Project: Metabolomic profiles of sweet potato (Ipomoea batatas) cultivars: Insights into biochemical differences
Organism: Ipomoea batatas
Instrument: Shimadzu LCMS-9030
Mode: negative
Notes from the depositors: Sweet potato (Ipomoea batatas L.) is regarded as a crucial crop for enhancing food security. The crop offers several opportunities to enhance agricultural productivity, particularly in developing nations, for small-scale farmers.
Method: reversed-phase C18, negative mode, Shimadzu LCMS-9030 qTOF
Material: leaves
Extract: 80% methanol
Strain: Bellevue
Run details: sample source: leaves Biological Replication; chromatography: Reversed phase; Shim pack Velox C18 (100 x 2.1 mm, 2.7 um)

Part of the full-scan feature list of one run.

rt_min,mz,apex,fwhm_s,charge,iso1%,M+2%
4.51,447.2525,1.2e3,15,-,-,-
4.51,916.3450,1.1e3,3,-,-,-
4.51,493.2100,2.2e3,2,-,-,-
4.51,423.5067,9.2e2,2,-,-,-
4.52,423.6397,2.1e3,4,-,-,-
4.52,423.4126,1.3e3,5,-,-,-
4.52,357.1919,1.2e3,4,-,-,-
4.52,927.2979,1.0e3,2,-,-,-
4.52,856.0578,1.0e3,5,-,-,-
4.52,419.2290,2.2e3,5,-,-,-
4.52,803.3728,1.1e3,5,-,-,-
4.52,497.1791,9.0e2,5,-,-,-
4.53,427.0436,1.4e3,7,-,-,-
4.53,423.2765,1.3e3,5,-,-,-
4.53,423.4279,1.2e3,4,-,-,-
4.53,422.9796,1.0e3,2,-,-,-
4.53,424.3170,9.9e2,7,-,-,-
4.53,487.3611,9.6e2,3,-,-,-
4.53,631.3349,1.7e3,7,-,-,-
4.53,565.1979,1.5e3,6,-,-,-
4.53,423.3455,1.2e3,3,-,-,-
4.53,409.1171,9.2e2,3,-,-,-
4.54,328.0594,2.4e3,7,-,-,-
4.54,423.6072,2.0e3,1,-,-,-
4.54,423.6616,1.8e3,2,-,-,-
4.54,209.0950,1.7e3,5,-,-,-
4.54,423.4449,1.2e3,3,-,-,-
4.54,424.4146,1.2e3,6,-,-,-
4.54,891.0516,1.1e3,6,-,-,-
4.54,423.5770,9.8e2,2,-,-,-
4.54,855.0542,2.1e3,7,-,-,-
4.54,931.2699,2.0e3,8,-,-,-
4.54,423.7434,1.7e3,2,-,-,-
4.54,424.5123,1.3e3,5,-,-,-
4.54,424.3943,1.2e3,5,3,60,-
4.54,546.2273,1.1e3,3,-,-,-
4.54,423.7067,1.0e3,1,-,-,-
4.54,446.0253,1.6e3,8,-,-,-
4.54,424.3686,1.6e3,6,-,-,-
4.54,449.2762,1.4e3,5,-,-,-
4.54,362.1910,1.4e3,5,-,-,-
4.54,872.0731,1.3e3,5,-,-,-
4.55,423.8062,1.7e3,4,3,65,-
4.55,424.6562,9.8e2,7,-,-,-
4.55,423.2471,9.1e2,4,-,-,-
4.55,423.6869,1.7e3,7,-,-,-
4.55,847.2128,1.2e3,4,-,-,-
4.55,425.3265,9.7e2,5,-,-,-
4.55,777.1361,9.6e2,6,-,-,-
4.55,423.5961,2.1e3,2,3,42,-
4.55,941.1726,2.0e3,6,-,-,-
4.55,227.1291,1.5e3,5,-,-,-
4.55,481.2035,1.3e3,3,-,-,-
4.55,423.6556,1.1e3,2,-,-,-
4.56,487.3903,2.2e3,4,-,-,-
4.56,424.4869,1.8e3,5,3,50,-
4.56,423.5017,1.6e3,3,-,-,-
4.56,424.2920,1.4e3,6,-,-,-
4.56,423.3036,1.3e3,5,-,-,-
4.56,312.9636,9.5e2,2,-,-,-
4.56,424.2658,1.4e3,8,3,73,-
4.56,423.3692,1.3e3,5,-,-,-
4.57,423.7371,1.9e3,1,-,-,-
4.57,424.5382,1.7e3,6,-,-,-
4.57,423.9805,1.9e3,2,1,41,-
4.57,424.3414,1.3e3,7,-,-,-
4.57,423.6248,1.3e3,2,-,-,-
4.57,493.0285,1.2e3,9,-,-,-
4.57,961.1509,1.1e3,7,-,-,-
4.57,343.9976,1.1e3,4,-,-,-
4.57,313.0357,2.4e3,7,-,-,-
4.57,492.0305,2.3e3,8,-,-,-
4.57,424.1940,1.5e3,6,-,-,-
4.57,344.0061,1.2e3,2,-,-,-
4.57,424.7933,1.1e3,7,3,61,-
4.57,423.9223,9.3e2,2,-,-,-
4.57,424.6292,9.2e2,5,2,72,-
4.58,661.2514,1.7e3,6,-,-,-
4.58,424.4388,1.5e3,6,-,-,-
4.58,515.2525,1.2e3,4,-,-,-
4.58,315.1276,3.9e3,6,-,-,-
4.58,424.5675,1.2e3,7,-,-,-
4.58,423.3456,1.2e3,1,2,73,-
4.58,424.4648,1.2e3,7,-,-,-
4.59,423.5931,1.2e3,1,-,-,-
4.59,869.2114,1.2e3,3,-,-,-
4.59,635.3660,3.0e3,6,-,-,-
4.59,932.2737,1.2e3,7,-,-,-
4.59,423.7426,1.1e3,2,-,-,-
4.60,424.1684,1.5e3,2,-,-,-
4.60,225.0720,2.5e3,6,1,16,-
4.60,633.3507,2.1e3,5,-,-,-
4.60,423.3394,1.3e3,1,-,-,-
4.61,423.2863,1.5e3,1,-,-,-
4.61,423.8222,1.3e3,1,-,-,-
4.61,423.6529,1.1e3,2,-,-,-
4.61,636.3691,1.3e3,6,-,-,-
4.61,577.1934,9.4e2,3,-,-,-
4.62,589.3610,2.6e3,6,1,44,-
4.62,513.0096,2.0e3,8,-,-,-
4.62,423.3141,1.2e3,2,2,44,-
4.62,517.3031,1.0e3,8,-,-,-
4.63,480.9990,1.3e3,9,-,-,-
4.63,705.2428,9.6e2,6,-,-,-
4.63,598.2815,9.3e2,4,-,-,-
4.63,423.4204,9.2e2,2,-,-,-
4.63,519.3182,2.0e3,4,-,-,-
4.63,423.1364,9.0e2,3,-,-,-
4.64,435.2162,2.9e3,5,1,28,43
4.64,215.1557,9.6e2,4,-,-,-
4.64,424.1678,1.5e3,2,-,-,-
4.64,888.4183,1.5e3,5,1,62,33
4.64,677.2489,1.3e3,6,-,-,-
4.64,515.2511,1.2e3,1,-,-,-
4.64,665.1550,1.1e3,5,-,-,-
4.64,319.1223,9.5e2,7,-,-,-
4.64,650.2795,9.5e2,3,-,-,-
4.65,531.3185,3.2e3,5,-,-,-
4.65,567.2571,1.1e3,3,-,-,-
4.65,423.2543,1.0e3,2,-,-,-
4.65,583.3267,9.8e2,9,-,-,-
4.65,423.2100,9.3e2,2,-,-,-
4.65,423.1639,2.9e3,4,-,-,-
4.65,719.2592,2.3e3,6,-,-,-
4.65,887.4122,1.4e3,3,-,-,-
4.66,720.2647,3.1e3,5,1,58,35
4.66,603.1631,9.8e2,2,-,-,-
4.66,281.1376,2.1e3,5,-,-,-
4.67,839.0593,2.4e3,4,-,-,-
4.67,710.2381,9.5e2,5,-,-,-
4.67,313.0135,1.8e3,1,-,-,-
4.67,770.2599,1.2e3,3,-,-,-
4.67,532.3221,1.2e3,6,-,-,-
4.68,840.0622,1.2e3,5,-,-,-
4.68,298.0484,1.0e3,7,-,-,-
4.68,313.0722,3.0e3,8,-,-,-
4.68,394.1416,1.3e3,3,-,-,-
4.68,650.2817,1.3e3,14,-,-,-
4.68,450.9880,1.1e3,8,-,-,-
4.68,462.0200,1.0e3,7,-,-,-
4.69,415.0113,3.2e3,8,-,-,-
4.69,809.0483,1.9e3,6,1,42,-
4.69,625.2556,1.3e3,6,-,-,-
4.69,283.0249,1.0e3,7,-,-,-
4.69,213.2369,1.2e3,2,-,-,-
4.69,393.2347,1.2e3,3,-,-,-
4.69,646.2603,3.6e3,6,-,-,-
4.69,909.1581,2.0e3,6,-,-,-
4.70,601.2668,3.6e3,7,-,-,-
4.70,396.0305,2.1e3,7,-,-,-
4.70,713.3623,1.2e3,6,-,-,-
4.70,603.1302,1.0e3,1,-,-,-
4.70,329.2335,2.1e3,8,-,-,-
4.70,482.9986,1.4e3,10,1,32,-
4.71,987.2631,9.2e2,4,-,-,-
4.71,559.2563,3.2e3,7,1,38,-
4.71,602.2702,1.5e3,6,-,-,-
4.71,757.3889,1.4e3,6,-,-,-
4.71,648.4116,9.5e2,2,-,-,-
4.71,515.2480,1.2e3,1,-,-,-
4.72,457.2454,1.1e3,5,-,-,-
4.72,661.1917,9.5e2,6,-,-,-
4.72,957.2525,3.1e3,4,1,67,-
4.72,521.2302,1.7e3,7,-,-,-
4.73,729.2351,1.1e3,5,-,-,-
4.73,727.2292,3.2e3,8,-,-,-
4.73,577.2793,1.2e3,4,-,-,-
4.74,585.1973,2.0e3,6,-,-,-
4.74,397.1641,1.8e3,8,-,-,-
4.74,322.2028,1.2e3,5,-,-,-
4.74,564.3534,9.6e2,2,-,-,-
4.74,565.2212,3.4e3,6,-,-,-
4.74,728.2330,1.4e3,7,-,-,-
4.74,590.3282,9.0e2,6,-,-,-
4.75,587.2118,1.3e3,7,-,-,-
4.75,543.3185,1.6e3,6,1,45,-
4.76,557.1714,2.7e3,5,1,32,-
4.77,481.2042,2.1e3,7,1,29,-
4.77,819.3671,9.8e2,5,-,-,-
4.77,586.2001,9.2e2,6,-,-,-
4.78,647.4258,1.8e3,3,-,-,-
4.78,731.3280,1.9e3,5,-,-,-
4.78,579.2627,1.1e3,6,-,-,-
4.78,669.2541,2.6e3,13,1,45,-
4.78,537.2841,1.6e3,5,-,-,-
4.78,531.2256,1.2e3,11,-,-,-
4.78,547.3129,1.1e3,5,-,-,-
4.79,575.2144,1.9e3,5,-,-,-
4.79,515.2649,1.2e3,1,-,-,-
4.79,741.3561,1.7e3,6,-,-,-
4.79,671.2687,1.6e3,14,1,40,-
4.79,661.2493,1.2e3,8,-,-,-
4.79,597.2484,1.2e3,6,-,-,-
4.79,515.2521,1.0e3,2,-,-,-
4.80,603.1566,1.4e3,2,-,-,-
4.80,777.3533,1.2e3,6,-,-,-
4.80,733.3668,2.1e3,5,1,37,-
4.80,393.1453,1.3e3,3,-,-,-
4.81,785.3830,2.6e3,5,-,-,-
4.81,193.0505,3.0e3,43,-,-,-
4.81,775.3548,2.5e3,6,-,-,-
4.81,577.2851,9.8e2,6,-,-,-
4.81,647.3939,1.1e3,5,-,-,-
4.82,689.3765,1.4e3,6,-,-,-
4.82,501.3079,9.0e2,5,-,-,-
4.82,489.2704,2.2e3,7,-,-,-
4.82,447.2592,1.0e3,7,-,-,-
4.82,393.1575,1.0e3,1,-,-,-
4.82,609.2597,9.7e2,10,-,-,-
4.82,786.3851,1.1e3,6,-,-,-
4.83,563.2793,1.3e3,6,-,-,-
4.83,591.3390,1.4e3,5,-,-,-
4.84,537.1026,3.1e3,40,-,-,-
4.84,776.3586,1.1e3,6,-,-,-
4.84,547.3497,1.1e3,7,-,-,-
4.84,463.0891,1.8e3,30,-,-,-
4.84,593.3553,1.6e3,20,-,-,-
4.84,735.3813,1.3e3,6,-,-,-
4.84,872.4239,1.0e3,6,-,-,-
4.85,539.2154,1.9e3,5,-,-,-
4.85,395.0091,1.3e3,8,-,-,-
4.85,489.2143,1.2e3,6,-,-,-
4.85,541.3151,1.1e3,20,-,-,-
4.85,453.2147,1.0e3,6,-,-,-
4.85,285.2073,1.4e3,5,-,-,-
4.85,598.2805,9.2e2,5,-,-,-
4.86,538.1059,1.0e3,38,-,-,-
4.86,915.4469,3.1e3,5,1,47,-
4.86,871.4203,2.0e3,6,-,-,-
4.86,287.2229,1.7e3,5,-,-,-
4.86,515.2830,1.2e3,3,-,-,-
4.86,591.3035,1.5e3,12,-,-,-
4.86,239.1290,1.3e3,5,-,-,-
4.87,538.7375,3.1e3,6,-,-,-
4.87,516.2229,1.5e3,6,-,-,-
4.87,552.2350,9.7e2,2,-,-,-
4.87,581.2733,1.7e3,10,-,-,-
4.89,221.1545,1.3e3,5,-,-,-
4.90,361.1636,2.3e3,6,-,-,-
4.90,711.2686,9.4e2,6,-,-,-
4.90,236.1056,2.2e3,5,-,-,-
4.90,539.2388,1.5e3,6,-,-,-
4.90,589.2875,1.1e3,10,-,-,-
4.91,223.1104,1.1e3,7,-,-,-
4.91,321.1381,2.3e3,6,1,26,-
4.92,663.2678,1.3e3,6,1,53,-
4.93,581.2682,1.2e3,3,-,-,-
4.94,413.1955,1.1e3,7,-,-,-
4.96,311.1863,1.5e3,5,-,-,-
4.97,488.3777,1.4e3,1,-,-,-
4.97,488.4060,1.0e3,3,-,-,-
4.98,583.2171,3.3e3,6,-,-,-
4.98,993.4700,2.3e3,5,1,61,-
4.98,509.2381,2.6e3,6,-,-,-
4.98,971.4886,3.4e3,4,1,55,28
4.98,543.1989,1.2e3,6,-,-,-
4.99,441.2502,2.2e3,5,1,27,-
4.99,621.2150,2.1e3,6,-,-,-
4.99,505.2661,1.6e3,6,-,-,-
4.99,567.2225,1.0e3,6,-,-,-
4.99,194.0822,1.0e3,5,-,-,-
5.00,584.2201,9.8e2,6,-,-,-
5.00,609.1467,9.5e2,26,-,-,-
5.00,521.2175,9.5e2,6,-,-,-
5.00,463.2557,2.2e3,6,1,30,-
5.00,453.2270,1.3e3,6,-,-,-
5.01,585.1656,1.1e3,6,1,57,-
5.02,488.3899,1.4e3,3,-,-,-
5.03,727.3331,9.4e2,12,-,-,-
5.03,565.2723,1.1e3,6,-,-,-
5.04,727.2414,2.1e3,5,1,47,-
5.04,487.3770,1.2e3,3,-,-,-
5.04,605.2973,1.1e3,5,-,-,-
5.04,479.2046,1.1e3,6,-,-,-
5.05,341.2341,1.2e3,8,-,-,-
5.05,447.2533,1.6e3,7,-,-,-
5.05,436.2198,1.1e3,5,-,-,-
5.06,437.2143,1.7e3,4,-,-,-
5.08,581.2427,1.2e3,6,-,-,-
5.08,573.3291,2.1e3,6,-,-,-
5.14,604.2857,1.8e3,6,-,-,-
5.14,669.2547,1.1e3,6,1,45,-
5.15,738.3656,9.4e2,10,-,-,-
5.15,595.3341,1.7e3,5,1,40,-
5.17,737.3620,1.6e3,12,-,-,-
5.17,523.2313,1.0e3,5,-,-,-
5.17,459.2032,9.7e2,4,-,-,-
5.18,691.3559,1.1e3,7,-,-,-
5.20,251.1654,1.8e3,5,-,-,-
5.21,477.2240,1.0e3,10,-,-,-
5.22,611.3091,1.1e3,5,-,-,-
5.24,593.1322,2.2e3,5,1,40,-
5.24,522.2797,2.2e3,6,-,-,-
5.25,661.2847,1.2e3,8,-,-,-
5.26,563.2740,1.2e3,5,-,-,-
5.26,523.2913,2.8e3,6,1,34,-
5.28,495.2279,1.7e3,7,-,-,-
5.28,561.2723,3.4e3,6,1,35,-
5.28,561.2094,2.2e3,9,1,37,-
5.28,577.3608,1.1e3,12,-,-,-
5.29,549.1045,2.2e3,5,-,-,-
5.29,733.3457,1.0e3,6,-,-,-
5.29,565.2785,1.3e3,13,-,-,-
5.30,741.3933,2.1e3,5,1,44,-
5.31,653.4425,1.3e3,4,-,-,-
5.31,749.4175,9.7e2,6,1,51,-
5.33,493.3482,1.0e3,3,-,-,-
5.34,573.3295,2.0e3,10,1,38,-
5.35,253.1031,9.1e2,6,-,-,-
5.35,593.2648,2.8e3,10,-,-,-
5.38,471.2601,1.0e3,8,-,-,-
5.39,575.3080,3.1e3,12,1,31,-
5.40,286.2388,3.9e3,6,1,26,-
5.40,529.3023,1.2e3,5,-,-,-
5.41,310.2109,1.4e3,5,-,-,-
5.43,377.1950,1.3e3,5,-,-,-
5.43,594.2682,9.6e2,11,-,-,-
5.44,581.2416,1.2e3,5,-,-,-
5.47,479.2643,1.3e3,5,-,-,-
5.47,579.1911,9.4e2,5,-,-,-
5.48,469.2221,1.6e3,5,-,-,-
5.49,450.2584,2.3e3,5,-,-,-
5.51,360.2761,1.0e3,3,-,-,-
5.52,387.2870,9.3e2,6,-,-,-
5.53,325.2024,3.1e3,6,-,-,-
5.53,505.2815,1.5e3,6,1,39,-
5.56,469.2440,9.9e2,2,-,-,-
5.58,471.2606,1.9e3,4,-,-,-
5.60,447.1354,1.5e3,7,-,-,-
5.67,233.1549,1.6e3,5,-,-,-
5.68,463.2018,1.7e3,7,-,-,-
5.69,629.2265,1.0e3,5,-,-,-
5.69,311.2230,1.4e3,6,-,-,-
5.70,651.2477,1.9e3,6,-,-,-
5.70,717.2925,9.6e2,18,-,-,-
5.72,291.1968,1.5e3,6,-,-,-
5.74,693.3353,1.3e3,5,-,-,-
5.75,471.2609,3.5e3,5,1,30,-
5.76,631.2781,9.2e2,6,-,-,-
5.77,126.9047,1.2e3,20,-,-,-
5.77,221.1548,1.0e3,4,-,-,-
5.78,533.2894,1.1e3,9,-,-,-
5.78,429.2500,1.7e3,6,-,-,-
5.78,432.2481,1.5e3,3,-,-,-
5.81,433.2592,1.7e3,5,-,-,-
5.81,531.3548,1.4e3,4,-,-,-
5.82,577.3607,2.9e3,6,-,-,-
5.83,711.2346,9.7e2,7,-,-,-
5.84,578.3639,1.0e3,7,-,-,-
5.85,365.2703,9.2e2,6,-,-,-
5.87,461.2321,2.2e3,13,-,-,-
5.91,708.3544,9.9e2,5,-,-,-
5.92,315.2548,1.3e3,5,-,-,-
5.92,269.1315,1.2e3,8,-,-,-
5.93,353.1792,9.1e2,13,-,-,-
5.94,737.3766,1.4e3,5,-,-,-
5.96,695.3510,1.4e3,6,-,-,-
5.99,673.2168,2.0e3,6,1,49,30
6.00,741.1480,1.2e3,6,-,-,-
6.01,361.2000,2.7e3,6,-,-,-
6.02,429.1868,9.3e2,2,-,-,-
6.03,707.3512,2.4e3,6,1,39,-
6.03,531.2818,1.2e3,6,-,-,-
6.05,291.1968,1.6e3,8,-,-,-
6.05,673.3459,9.5e2,6,-,-,-
6.06,709.3232,9.6e2,5,-,-,-
6.06,529.2507,1.7e3,3,-,-,-
6.06,625.2337,1.1e3,5,-,-,-
6.06,695.3514,1.5e3,6,-,-,-
6.07,883.4212,1.2e3,6,-,-,-
6.07,549.2385,9.8e2,10,-,-,-
6.09,529.2495,1.2e3,3,-,-,-
6.09,593.2082,1.1e3,6,-,-,-
6.09,250.1451,2.5e3,5,-,-,-
6.11,315.2544,1.2e3,5,-,-,-
6.12,627.2121,2.0e3,5,1,55,-
6.16,461.2322,1.5e3,5,-,-,-
6.17,545.2980,1.9e3,2,1,32,-
6.18,463.2473,1.6e3,10,-,-,-
6.18,547.2692,1.2e3,3,-,-,-
6.18,819.1845,1.2e3,3,1,76,-
6.18,734.2418,9.1e2,3,-,-,-
6.19,675.5309,2.6e3,2,-,-,-
6.20,733.2387,1.5e3,5,-,-,-
6.20,808.4687,2.3e3,2,-,-,-
6.20,787.3482,1.4e3,2,-,-,-
6.20,675.6141,1.4e3,3,-,-,-
6.20,807.4985,1.7e3,2,-,-,-
6.21,721.7146,3.1e3,1,-,-,-
6.21,725.0330,1.4e3,5,-,-,-
6.21,724.5459,9.2e2,2,-,-,-
6.21,716.3448,1.8e3,5,-,-,-
6.21,723.9072,1.3e3,7,-,-,-
6.21,793.4488,1.3e3,2,-,-,-
6.21,811.3239,1.2e3,16,-,-,-
6.21,789.4953,9.8e2,3,-,-,-
6.21,722.6226,3.3e3,6,-,-,-
6.21,721.8334,3.1e3,5,-,-,-
6.21,722.4998,2.7e3,14,3,87,-
6.21,765.3924,2.2e3,7,-,-,-
